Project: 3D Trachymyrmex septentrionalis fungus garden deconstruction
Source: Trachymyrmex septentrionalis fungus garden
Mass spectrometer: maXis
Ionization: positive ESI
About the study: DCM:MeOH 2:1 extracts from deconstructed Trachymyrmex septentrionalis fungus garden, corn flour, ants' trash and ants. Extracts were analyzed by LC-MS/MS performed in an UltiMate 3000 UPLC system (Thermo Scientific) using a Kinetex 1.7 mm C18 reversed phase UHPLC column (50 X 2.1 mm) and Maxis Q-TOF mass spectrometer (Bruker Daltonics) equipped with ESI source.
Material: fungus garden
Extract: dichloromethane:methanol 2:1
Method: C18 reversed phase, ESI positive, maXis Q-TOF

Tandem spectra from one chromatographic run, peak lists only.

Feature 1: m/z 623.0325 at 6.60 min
{"mz_array": [623.0312, 558.0154, 540.0050, 477.9879, 475.9937, 455.9864, 415.9721, 413.9767, 393.9697, 331.9517], "intensity_array": [87, 34, 100, 40, 22, 20, 15, 14, 23, 15]}

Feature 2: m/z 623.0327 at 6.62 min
{"mz_array": [623.0328, 558.0163, 541.0105, 540.0056, 477.9883, 475.9935, 455.9858, 415.9724, 413.9766, 393.9706], "intensity_array": [89, 30, 12, 100, 38, 24, 18, 14, 16, 24]}

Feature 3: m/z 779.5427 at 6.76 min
{"mz_array": [485.3229, 484.3098, 483.3074, 437.3026, 423.2461, 319.2213, 208.0016, 184.0733, 163.0727, 146.9845], "intensity_array": [6, 31, 100, 9, 9, 16, 5, 69, 11, 6]}

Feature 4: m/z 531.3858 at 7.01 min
{"mz_array": [531.3861, 419.2337, 370.3326, 364.1797, 363.1716, 352.3119, 307.1057, 251.0476, 248.0714, 191.1021], "intensity_array": [100, 1, 1, 1, 11, 1, 7, 3, 1, 1]}

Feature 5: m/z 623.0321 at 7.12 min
{"mz_array": [623.0314, 558.0159, 541.0098, 540.0065, 477.9880, 475.9946, 455.9876, 415.9703, 413.9765, 393.9706], "intensity_array": [93, 37, 13, 100, 47, 27, 24, 18, 18, 30]}

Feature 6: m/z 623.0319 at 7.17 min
{"mz_array": [623.0333, 558.0167, 541.0112, 540.0062, 477.9886, 475.9933, 455.9875, 415.9712, 413.9772, 393.9705], "intensity_array": [93, 31, 11, 100, 37, 21, 19, 15, 15, 21]}

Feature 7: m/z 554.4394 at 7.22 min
{"mz_array": [554.4438, 366.3431, 341.3239, 340.3214, 299.1947, 284.2688, 283.2640, 123.1185, 115.0407, 102.0937], "intensity_array": [10, 5, 20, 100, 9, 8, 39, 14, 7, 10]}

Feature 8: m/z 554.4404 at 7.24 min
{"mz_array": [554.4440, 366.3377, 341.3243, 340.3205, 299.1931, 284.2654, 283.2618, 123.1180, 115.0388, 102.0931], "intensity_array": [12, 6, 25, 100, 6, 8, 48, 18, 5, 17]}

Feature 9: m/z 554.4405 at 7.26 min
{"mz_array": [554.4432, 552.5925, 366.3332, 341.3214, 340.3203, 284.2671, 283.2619, 123.1162, 102.0926], "intensity_array": [11, 5, 6, 21, 100, 8, 49, 6, 10]}

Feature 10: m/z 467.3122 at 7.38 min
{"mz_array": [467.3106, 465.2968, 369.3534, 368.3515, 328.3183, 312.3008, 311.2946, 216.1055, 184.1730, 102.0914], "intensity_array": [100, 16, 9, 39, 8, 6, 24, 4, 5, 9]}

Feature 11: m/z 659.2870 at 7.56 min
{"mz_array": [659.2885, 657.4405, 639.3118, 583.2499, 561.4948, 391.1630, 308.2688, 265.0860, 247.0961, 185.1736], "intensity_array": [100, 5, 3, 4, 4, 7, 3, 3, 5, 3]}

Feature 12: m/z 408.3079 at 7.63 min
{"mz_array": [391.2930, 266.1737, 251.1788, 250.1770, 248.1615, 206.1499, 192.1374, 191.1054, 178.1228, 164.1060], "intensity_array": [7, 21, 17, 100, 11, 18, 9, 8, 22, 10]}

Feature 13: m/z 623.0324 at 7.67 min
{"mz_array": [623.0314, 558.0159, 541.0068, 540.0054, 477.9894, 475.9918, 455.9865, 413.9754, 393.9701, 331.9527], "intensity_array": [100, 34, 12, 92, 33, 20, 17, 13, 18, 11]}

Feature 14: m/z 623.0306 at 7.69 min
{"mz_array": [623.0285, 558.0142, 541.0056, 540.0041, 477.9877, 475.9904, 455.9867, 415.9712, 413.9771, 393.9701], "intensity_array": [100, 33, 12, 98, 36, 22, 20, 12, 12, 20]}

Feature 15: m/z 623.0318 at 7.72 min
{"mz_array": [623.0312, 558.0159, 541.0068, 540.0051, 477.9877, 475.9923, 455.9880, 415.9705, 413.9735, 393.9704], "intensity_array": [100, 33, 11, 92, 38, 20, 17, 11, 14, 22]}

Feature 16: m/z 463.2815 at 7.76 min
{"mz_array": [463.2786, 373.2330, 356.2262, 355.2224, 283.2729], "intensity_array": [100, 2, 9, 44, 2]}

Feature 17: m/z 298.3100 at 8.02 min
{"mz_array": [298.3088, 256.2676, 254.2760, 214.2129, 186.1343, 185.1301, 130.1255, 116.1068, 107.0908, 102.0950], "intensity_array": [100, 6, 8, 4, 4, 6, 4, 6, 4, 4]}

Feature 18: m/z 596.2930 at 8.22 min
{"mz_array": [596.2925, 594.6805, 594.6038, 593.6768, 593.3369, 592.6721, 498.2870, 497.2831, 441.2216, 285.0035], "intensity_array": [100, 5, 3, 24, 2, 6, 2, 10, 2, 1]}

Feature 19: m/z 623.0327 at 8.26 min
{"mz_array": [623.0308, 558.0168, 540.0065, 477.9895, 475.9935, 455.9880, 415.9717, 413.9766, 393.9711, 331.9527], "intensity_array": [99, 31, 100, 43, 23, 21, 15, 14, 22, 12]}

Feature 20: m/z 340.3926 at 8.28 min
{"mz_array": [340.3929, 338.3790, 338.3446, 299.3116, 298.3100, 257.2664, 256.2628], "intensity_array": [100, 1, 3, 3, 15, 4, 15]}

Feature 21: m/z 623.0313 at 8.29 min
{"mz_array": [623.0320, 558.0170, 541.0073, 540.0049, 477.9896, 475.9942, 455.9871, 415.9724, 413.9780, 393.9696], "intensity_array": [96, 29, 12, 100, 32, 20, 20, 13, 14, 21]}

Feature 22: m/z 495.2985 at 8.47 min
{"mz_array": [495.2961, 493.4487, 493.3420, 492.5394, 492.4091, 300.3306, 267.2735, 212.2422, 162.1406, 120.0434], "intensity_array": [100, 3, 4, 7, 3, 5, 3, 3, 3, 4]}

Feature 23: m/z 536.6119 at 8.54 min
{"mz_array": [536.6133, 534.5991, 489.3112, 434.2542, 433.2529, 378.1930, 377.1884, 321.1247, 284.3318, 265.0625], "intensity_array": [100, 2, 1, 1, 4, 4, 14, 5, 3, 2]}

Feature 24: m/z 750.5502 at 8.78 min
{"mz_array": [750.5493, 570.4817, 496.3212, 320.2563, 184.0732], "intensity_array": [100, 1, 1, 1, 1]}

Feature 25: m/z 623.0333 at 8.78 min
{"mz_array": [623.0323, 558.0168, 540.0056, 477.9898, 475.9947, 455.9874, 415.9709, 413.9767, 393.9692, 331.9524], "intensity_array": [99, 32, 100, 37, 23, 20, 12, 13, 21, 12]}

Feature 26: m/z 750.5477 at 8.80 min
{"mz_array": [750.5478, 570.4821, 496.3234, 320.2519, 184.0755], "intensity_array": [100, 1, 2, 1, 1]}

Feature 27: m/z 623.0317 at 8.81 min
{"mz_array": [623.0324, 558.0183, 540.0065, 477.9891, 475.9936, 455.9877, 415.9733, 413.9756, 393.9713, 331.9531], "intensity_array": [91, 32, 100, 35, 21, 18, 16, 17, 20, 13]}

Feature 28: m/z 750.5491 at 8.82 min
{"mz_array": [750.5485, 748.5317, 621.4529, 606.5496, 570.4755, 496.3293, 354.4143, 320.2626, 186.0811, 184.0767], "intensity_array": [100, 1, 1, 2, 1, 2, 1, 1, 1, 2]}

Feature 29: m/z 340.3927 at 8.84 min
{"mz_array": [340.3932, 338.3396, 320.3337, 296.3317, 226.2191, 201.1656, 172.1686, 119.0855, 110.1074, 97.0670], "intensity_array": [100, 8, 1, 1, 1, 1, 1, 1, 1, 1]}

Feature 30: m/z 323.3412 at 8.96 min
{"mz_array": [323.3415, 321.3219, 238.1646, 235.1328, 225.1138, 123.1223, 121.0993, 115.0758, 102.0933, 95.0893], "intensity_array": [100, 14, 7, 7, 6, 12, 7, 7, 13, 10]}

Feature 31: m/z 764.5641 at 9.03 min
{"mz_array": [764.5653, 584.5046, 576.5034, 575.5013, 496.3273, 184.0737], "intensity_array": [100, 1, 1, 1, 1, 6]}

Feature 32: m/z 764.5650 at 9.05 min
{"mz_array": [764.5624, 762.5373, 429.1920, 363.2495, 350.2741, 338.3378, 219.1805, 185.0768, 184.0736, 159.1121], "intensity_array": [100, 2, 2, 2, 2, 2, 2, 4, 41, 2]}

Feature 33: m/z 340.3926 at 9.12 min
{"mz_array": [340.3927, 338.3387, 320.3276, 96.0843], "intensity_array": [100, 72, 4, 4]}

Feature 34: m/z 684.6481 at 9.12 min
{"mz_array": [667.6401, 666.6359, 648.6256, 301.2958, 300.2876, 283.2815, 282.2787, 265.2544, 264.2674, 252.2674], "intensity_array": [16, 33, 12, 9, 49, 17, 100, 25, 42, 14]}

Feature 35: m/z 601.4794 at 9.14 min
{"mz_array": [601.4797, 599.5106, 599.4738, 598.4680, 322.2439, 321.2399, 320.2269, 319.2250, 303.2244, 95.0853], "intensity_array": [100, 3, 1, 1, 4, 15, 2, 12, 1, 1]}

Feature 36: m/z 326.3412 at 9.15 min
{"mz_array": [326.3395, 324.3236, 310.3376, 310.3135, 308.3243, 226.2146, 201.1634, 175.1497, 171.1113, 111.1191], "intensity_array": [100, 12, 9, 6, 8, 9, 6, 6, 6, 6]}

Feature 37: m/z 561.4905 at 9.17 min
{"mz_array": [559.4919, 284.3295, 280.2619, 279.2316, 263.2544, 262.2539, 209.1522, 149.1298, 135.1149, 109.1032], "intensity_array": [16, 12, 31, 14, 26, 100, 10, 10, 11, 12]}

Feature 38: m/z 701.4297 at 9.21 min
{"mz_array": [701.4282, 698.5358, 697.5405, 697.5015, 601.5078, 600.5211, 339.2936, 181.1236, 163.1455, 135.1176], "intensity_array": [100, 1, 2, 1, 1, 2, 1, 1, 1, 1]}

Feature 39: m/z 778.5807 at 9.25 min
{"mz_array": [778.5809, 496.3254, 348.2819, 184.0736], "intensity_array": [100, 1, 1, 7]}

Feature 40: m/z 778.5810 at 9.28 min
{"mz_array": [778.5810, 496.3246, 219.1751, 184.0734], "intensity_array": [100, 1, 1, 6]}

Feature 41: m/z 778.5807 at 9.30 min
{"mz_array": [778.5823, 775.8819, 737.5359, 707.6395, 616.5265, 541.4023, 359.0251, 348.2942, 219.1744, 184.0740], "intensity_array": [100, 1, 1, 2, 1, 1, 1, 1, 1, 4]}

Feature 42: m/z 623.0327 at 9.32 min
{"mz_array": [623.0305, 620.7053, 558.0179, 541.0107, 540.0043, 477.9863, 475.9909, 455.9869, 413.9754, 393.9700], "intensity_array": [100, 24, 30, 13, 98, 36, 21, 19, 15, 19]}

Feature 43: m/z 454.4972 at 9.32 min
{"mz_array": [452.5176, 301.3292, 300.3250, 282.3155], "intensity_array": [31, 18, 100, 6]}

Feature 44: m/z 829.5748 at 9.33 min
{"mz_array": [829.5866, 773.5018, 757.4980, 756.5086, 755.5022, 754.4882, 717.4423, 716.4327, 415.2671, 354.4106], "intensity_array": [35, 13, 16, 34, 100, 17, 14, 31, 12, 23]}

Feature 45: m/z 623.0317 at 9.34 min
{"mz_array": [623.0310, 620.7042, 558.0152, 541.0101, 540.0057, 477.9887, 475.9942, 455.9882, 415.9751, 393.9688], "intensity_array": [99, 31, 31, 14, 100, 38, 27, 17, 14, 25]}

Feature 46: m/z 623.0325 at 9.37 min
{"mz_array": [623.0319, 620.7037, 558.0162, 540.0057, 477.9892, 475.9951, 455.9902, 415.9734, 393.9704, 331.9549], "intensity_array": [98, 31, 26, 100, 41, 23, 20, 13, 22, 12]}

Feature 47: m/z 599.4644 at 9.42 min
{"mz_array": [599.4626, 597.5059, 597.4412, 596.4933, 321.2384, 318.2063, 317.2075, 312.3302, 124.0853, 111.1204], "intensity_array": [100, 8, 3, 3, 4, 14, 39, 3, 3, 2]}

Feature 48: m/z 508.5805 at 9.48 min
{"mz_array": [508.5815, 506.5606, 469.3764, 357.3931, 356.3872, 338.3795, 287.1760, 284.3311, 256.2994, 104.9739], "intensity_array": [100, 2, 2, 2, 11, 1, 4, 2, 4, 1]}

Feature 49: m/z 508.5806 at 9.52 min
{"mz_array": [508.5793, 506.5599, 469.3752, 357.3874, 356.3876, 287.1721, 284.3308, 282.3131, 256.3002, 104.9727], "intensity_array": [100, 1, 2, 2, 12, 3, 3, 1, 3, 1]}

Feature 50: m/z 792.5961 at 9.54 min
{"mz_array": [792.5932, 185.0794, 184.0722, 95.0891], "intensity_array": [100, 13, 83, 4]}

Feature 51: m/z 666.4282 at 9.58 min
{"mz_array": [629.3693, 608.3937, 607.3872, 552.3322, 551.3257, 497.2743, 496.2696, 495.2649, 439.2028, 383.1464], "intensity_array": [47, 7, 23, 18, 55, 7, 33, 100, 44, 7]}

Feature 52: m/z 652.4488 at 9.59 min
{"mz_array": [650.7473, 649.7392, 607.3896, 552.3318, 551.3266, 496.2767, 495.2630, 441.2092, 440.2008, 439.2024], "intensity_array": [13, 33, 18, 23, 53, 22, 100, 9, 11, 38]}

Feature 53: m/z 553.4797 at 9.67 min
{"mz_array": [553.4786, 551.6017, 550.6376, 550.5923, 534.5994, 356.3849, 296.3291, 267.2660, 254.2467, 193.1947], "intensity_array": [100, 14, 13, 26, 3, 11, 16, 4, 3, 3]}

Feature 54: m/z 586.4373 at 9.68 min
{"mz_array": [586.4384, 531.3766, 530.3738, 476.3193, 475.3152, 474.3117, 419.2522, 418.2502, 362.1862], "intensity_array": [9, 13, 31, 6, 30, 100, 11, 44, 14]}

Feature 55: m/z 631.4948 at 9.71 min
{"mz_array": [587.4371, 586.4365, 532.3826, 531.3783, 530.3737, 476.3188, 475.3149, 474.3102, 419.2523, 418.2485], "intensity_array": [11, 32, 5, 24, 67, 5, 30, 100, 7, 25]}

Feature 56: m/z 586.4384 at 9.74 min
{"mz_array": [586.4381, 531.3735, 530.3807, 475.3117, 474.3132, 427.2507, 419.2495, 418.2489, 362.1894, 306.1235], "intensity_array": [6, 8, 20, 21, 100, 11, 12, 37, 14, 7]}

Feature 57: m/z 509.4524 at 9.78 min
{"mz_array": [509.4524, 507.3618, 506.5582, 357.3992, 356.3892, 341.2683, 338.3831, 284.3321, 256.2988, 254.2472], "intensity_array": [100, 1, 1, 2, 9, 2, 1, 3, 2, 1]}

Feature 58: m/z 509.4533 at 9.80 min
{"mz_array": [509.4548, 507.4115, 507.3653, 357.3958, 356.3892, 342.2721, 341.2668, 300.3267, 284.3313, 256.2996], "intensity_array": [100, 1, 1, 1, 4, 1, 2, 1, 1, 1]}

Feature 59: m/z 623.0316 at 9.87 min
{"mz_array": [623.0323, 620.7008, 558.0177, 540.0054, 477.9892, 475.9941, 455.9869, 413.9811, 393.9678, 331.9548], "intensity_array": [100, 33, 34, 82, 35, 21, 18, 16, 20, 18]}

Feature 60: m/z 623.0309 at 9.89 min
{"mz_array": [623.0342, 620.7123, 558.0122, 541.0076, 540.0042, 477.9887, 475.9987, 455.9871, 393.9662, 300.3241], "intensity_array": [99, 65, 33, 22, 100, 27, 19, 25, 36, 36]}

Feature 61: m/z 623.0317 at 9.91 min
{"mz_array": [623.0353, 620.7031, 558.0173, 541.0079, 540.0063, 477.9890, 475.9920, 413.9769, 393.9717, 300.3263], "intensity_array": [88, 50, 32, 19, 100, 48, 27, 19, 39, 32]}

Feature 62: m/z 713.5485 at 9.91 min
{"mz_array": [713.5540, 695.5455, 575.5065, 574.4822, 573.4867, 461.1998, 434.3116, 433.3052, 323.2070, 317.2104], "intensity_array": [34, 5, 5, 8, 12, 9, 23, 100, 5, 8]}

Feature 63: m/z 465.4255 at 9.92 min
{"mz_array": [465.4261, 463.3905, 349.2999, 340.3883, 338.3722, 282.3035, 163.1510, 117.0733, 116.1085, 112.0769], "intensity_array": [100, 5, 2, 2, 2, 2, 4, 2, 2, 2]}

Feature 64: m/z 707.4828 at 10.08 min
{"mz_array": [649.4509, 640.5017, 639.4924, 593.3723, 537.3120, 495.2654, 481.2475, 359.2512, 337.2772, 300.3263], "intensity_array": [7, 31, 100, 14, 20, 8, 14, 6, 6, 7]}

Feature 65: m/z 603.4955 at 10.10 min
{"mz_array": [603.4951, 601.5247, 601.4641, 600.5328, 585.4559, 319.2278, 312.3298, 245.1832, 147.1188, 142.1583], "intensity_array": [100, 4, 3, 6, 2, 2, 2, 1, 1, 2]}

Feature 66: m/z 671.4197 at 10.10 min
{"mz_array": [671.4203, 669.5827, 669.4449, 668.5775, 604.5311, 575.5171, 575.4956, 437.2149, 187.1440, 95.0887], "intensity_array": [100, 10, 8, 6, 6, 6, 6, 4, 4, 10]}

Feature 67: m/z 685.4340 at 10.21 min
{"mz_array": [685.4333], "intensity_array": [100]}

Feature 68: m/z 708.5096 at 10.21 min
{"mz_array": [664.4545, 663.4525, 609.3970, 608.3930, 607.3895, 552.3315, 551.3269, 496.2679, 495.2641, 439.2017], "intensity_array": [25, 50, 10, 37, 83, 33, 100, 30, 89, 17]}

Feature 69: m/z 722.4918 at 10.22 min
{"mz_array": [685.4338, 664.4566, 663.4532, 608.3939, 607.3886, 552.3295, 551.3276, 496.2682, 495.2641, 439.2003], "intensity_array": [100, 7, 14, 11, 27, 13, 36, 11, 37, 7]}

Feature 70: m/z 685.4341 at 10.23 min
{"mz_array": [685.4341], "intensity_array": [100]}

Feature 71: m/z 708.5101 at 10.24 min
{"mz_array": [664.4581, 663.4551, 609.4080, 608.3952, 607.3888, 552.3305, 551.3285, 496.2657, 495.2660, 439.2017], "intensity_array": [15, 52, 11, 36, 84, 42, 93, 29, 100, 20]}

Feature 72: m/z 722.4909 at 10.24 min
{"mz_array": [685.4362, 664.4564, 663.4525, 608.3915, 607.3912, 552.3324, 551.3289, 496.2663, 495.2654, 439.2013], "intensity_array": [100, 9, 20, 15, 39, 27, 60, 16, 69, 13]}

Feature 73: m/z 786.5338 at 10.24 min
{"mz_array": [664.4549, 663.4588, 608.3928, 607.3885, 552.3282, 551.3305, 495.2636, 125.0897, 124.0881, 123.0948], "intensity_array": [12, 19, 12, 31, 15, 40, 43, 21, 100, 18]}

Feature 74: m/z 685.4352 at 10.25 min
{"mz_array": [685.4351, 685.2700], "intensity_array": [100, 1]}

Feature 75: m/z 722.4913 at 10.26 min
{"mz_array": [685.4354, 664.4572, 663.4537, 608.3967, 607.3914, 552.3325, 551.3286, 496.2683, 495.2664, 439.2070], "intensity_array": [100, 6, 15, 15, 33, 16, 49, 16, 50, 9]}

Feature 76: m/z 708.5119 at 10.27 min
{"mz_array": [664.4542, 663.4548, 608.3887, 607.3904, 553.3362, 552.3309, 551.3262, 496.2694, 495.2664, 439.2032], "intensity_array": [24, 46, 44, 96, 10, 30, 100, 32, 96, 22]}

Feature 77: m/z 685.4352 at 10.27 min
{"mz_array": [685.4347], "intensity_array": [100]}

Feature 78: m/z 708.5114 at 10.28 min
{"mz_array": [664.4545, 663.4521, 609.3979, 608.3920, 607.3897, 552.3297, 551.3258, 496.2684, 495.2645, 439.2023], "intensity_array": [17, 39, 9, 29, 80, 29, 100, 28, 93, 16]}

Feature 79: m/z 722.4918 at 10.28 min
{"mz_array": [685.4344, 664.4571, 663.4512, 608.3922, 607.3895, 552.3323, 551.3273, 496.2678, 495.2651, 439.2015], "intensity_array": [100, 6, 13, 11, 29, 14, 40, 12, 38, 8]}

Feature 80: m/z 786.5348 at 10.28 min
{"mz_array": [663.4570, 608.3971, 607.3922, 552.3265, 551.3251, 495.2655, 184.0743, 125.0855, 124.0883, 123.0925], "intensity_array": [8, 7, 12, 9, 23, 18, 13, 17, 100, 13]}

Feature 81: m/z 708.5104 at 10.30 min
{"mz_array": [664.4567, 663.4503, 608.3923, 607.3893, 553.3363, 552.3308, 551.3272, 496.2677, 495.2633, 439.2017], "intensity_array": [18, 43, 33, 74, 6, 37, 100, 26, 97, 17]}

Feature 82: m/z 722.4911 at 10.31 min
{"mz_array": [685.4346, 664.4554, 663.4515, 608.3936, 607.3909, 552.3318, 551.3271, 496.2684, 495.2651, 439.2041], "intensity_array": [100, 4, 11, 10, 25, 13, 30, 9, 35, 9]}

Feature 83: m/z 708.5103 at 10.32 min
{"mz_array": [664.4562, 663.4535, 608.3937, 607.3897, 552.3307, 551.3267, 497.2715, 496.2674, 495.2650, 439.2023], "intensity_array": [20, 47, 31, 87, 34, 100, 7, 26, 91, 18]}

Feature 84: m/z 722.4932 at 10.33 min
{"mz_array": [685.4362, 664.4570, 663.4529, 608.3945, 607.3923, 552.3314, 551.3276, 496.2677, 495.2660, 439.2038], "intensity_array": [100, 8, 12, 12, 31, 15, 42, 12, 42, 10]}

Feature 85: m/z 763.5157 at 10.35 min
{"mz_array": [763.5084, 622.4902, 621.4832, 599.4862, 439.2229, 184.0672, 164.0089, 102.1289, 102.0738, 101.0730], "intensity_array": [9, 6, 15, 8, 6, 5, 18, 12, 5, 100]}

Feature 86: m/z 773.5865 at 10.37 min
{"mz_array": [773.5861, 511.3658, 509.3468, 220.1773, 219.1747, 184.0770], "intensity_array": [100, 4, 5, 10, 86, 4]}

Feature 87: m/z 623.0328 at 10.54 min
{"mz_array": [623.0325, 620.7080, 558.0120, 541.0002, 540.0057, 477.9871, 455.9845, 393.9744, 331.9520, 300.3235], "intensity_array": [91, 69, 27, 15, 100, 38, 28, 20, 21, 32]}

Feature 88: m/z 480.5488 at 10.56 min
{"mz_array": [480.5464, 478.5277, 433.1324, 427.4631, 340.3915, 338.3611, 327.3413, 322.2768, 282.3152, 256.2991], "intensity_array": [100, 4, 4, 4, 4, 4, 3, 3, 10, 7]}

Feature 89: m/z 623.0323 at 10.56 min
{"mz_array": [623.0308, 620.7084, 558.0183, 540.0059, 477.9912, 475.9795, 455.9870, 415.9679, 393.9678, 300.3248], "intensity_array": [94, 78, 44, 100, 40, 21, 32, 15, 30, 32]}

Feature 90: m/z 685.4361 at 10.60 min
{"mz_array": [685.4391, 683.6345, 617.5126, 616.4939, 615.4908, 506.3295, 497.2992, 303.2314, 280.2202, 261.1144], "intensity_array": [100, 4, 4, 30, 36, 3, 4, 4, 4, 3]}

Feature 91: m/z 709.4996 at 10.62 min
{"mz_array": [663.4581, 643.5203, 642.5139, 641.5092, 607.3846, 551.3389, 496.2637, 495.2663, 300.3360, 219.1718], "intensity_array": [14, 17, 47, 100, 17, 13, 14, 30, 12, 11]}

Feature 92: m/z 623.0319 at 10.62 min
{"mz_array": [623.0308, 620.7081, 558.0127, 540.0068, 477.9902, 475.9897, 413.9850, 393.9739, 353.9555, 300.3221], "intensity_array": [100, 74, 20, 89, 17, 34, 23, 33, 18, 48]}

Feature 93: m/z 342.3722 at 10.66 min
{"mz_array": [342.3674, 340.3919, 310.3576, 285.0677, 282.3215, 273.3007, 272.2936, 255.2900, 254.2796, 164.0724], "intensity_array": [6, 100, 8, 6, 6, 19, 53, 6, 12, 6]}

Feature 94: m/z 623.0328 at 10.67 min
{"mz_array": [623.0325, 620.7028, 558.0168, 540.0093, 477.9933, 455.9861, 413.9743, 393.9712, 351.9617, 300.3271], "intensity_array": [100, 75, 41, 93, 57, 45, 24, 24, 17, 67]}

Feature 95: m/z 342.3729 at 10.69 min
{"mz_array": [340.3940, 273.3015, 272.2942, 255.2857, 254.2826, 241.2716, 202.2093, 183.0716], "intensity_array": [100, 15, 63, 6, 6, 9, 5, 7]}

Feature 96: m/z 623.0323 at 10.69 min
{"mz_array": [623.0286, 620.7135, 558.0115, 540.0041, 477.9863, 475.9871, 393.9710, 351.9542, 300.3239, 290.9264], "intensity_array": [66, 32, 22, 100, 29, 13, 14, 12, 23, 14]}

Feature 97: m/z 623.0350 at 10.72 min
{"mz_array": [623.0309, 620.7078, 558.0128, 540.0079, 477.9814, 476.0045, 415.9648, 413.9746, 393.9707, 300.3192], "intensity_array": [99, 45, 25, 100, 41, 23, 19, 27, 22, 22]}

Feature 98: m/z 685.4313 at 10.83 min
{"mz_array": [685.4363, 549.3864, 505.3420, 432.2177, 289.1423, 260.1427, 207.1124, 149.1346], "intensity_array": [100, 6, 17, 5, 5, 6, 6, 6]}

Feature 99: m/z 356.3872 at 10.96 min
{"mz_array": [354.4084, 310.3474, 301.3298, 300.3261, 282.3141], "intensity_array": [36, 8, 19, 100, 9]}

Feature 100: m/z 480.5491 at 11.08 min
{"mz_array": [480.5445, 370.3584, 357.3894, 356.3853, 352.3548, 338.3748, 326.3452, 306.3185, 300.3197, 279.1551], "intensity_array": [100, 6, 10, 51, 6, 8, 5, 6, 9, 6]}
